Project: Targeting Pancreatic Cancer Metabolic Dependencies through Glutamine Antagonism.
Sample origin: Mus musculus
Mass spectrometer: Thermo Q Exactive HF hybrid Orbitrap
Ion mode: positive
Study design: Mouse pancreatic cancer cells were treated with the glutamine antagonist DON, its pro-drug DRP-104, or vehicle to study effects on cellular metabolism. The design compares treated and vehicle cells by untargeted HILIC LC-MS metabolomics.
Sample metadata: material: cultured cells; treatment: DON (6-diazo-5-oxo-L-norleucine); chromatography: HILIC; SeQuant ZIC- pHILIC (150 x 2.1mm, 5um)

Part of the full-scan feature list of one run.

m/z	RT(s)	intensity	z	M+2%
103.956	1355	1.1e5	-	-
121.994	1358	3.6e4	-	-
212.150	1361	6.1e4	-	-
121.995	1362	3.7e4	-	-
193.095	1364	6.9e4	-	-
251.054	1366	5.5e4	-	-
212.151	1369	7.3e4	-	-
121.996	1376	4.1e4	-	-
103.956	1382	1.1e5	-	-
212.149	1382	3.4e4	-	-
121.997	1385	4.1e4	-	-
121.997	1389	4.0e4	-	-
121.995	1392	3.6e4	-	-
212.038	1395	4.3e4	-	-
374.902	1397	4.0e4	-	-
103.956	1399	1.1e5	-	-
212.039	1399	5.9e4	-	-
252.048	1400	4.3e4	-	-
212.034	1403	6.9e4	-	-
212.149	1403	4.7e4	-	-
122.000	1403	4.4e4	-	-
122.000	1406	3.5e4	-	-
217.107	1407	3.5e4	-	-
212.151	1411	6.2e4	-	-
121.998	1411	3.9e4	-	-
445.163	1414	7.6e4	-	-
252.048	1414	3.7e4	-	-
121.998	1416	3.7e4	-	-
103.956	1421	9.9e4	-	-
121.999	1421	3.5e4	-	-
228.196	1423	4.5e4	-	-
143.040	1433	1.0e5	-	-
212.039	1433	6.4e4	-	-
122.002	1437	4.1e4	-	-
144.928	1438	1.8e5	-	-
103.956	1438	1.0e5	-	-
212.040	1438	5.1e4	-	-
186.912	1444	1.7e5	-	-
226.904	1444	1.3e5	-	-
123.964	1444	5.6e4	-	-
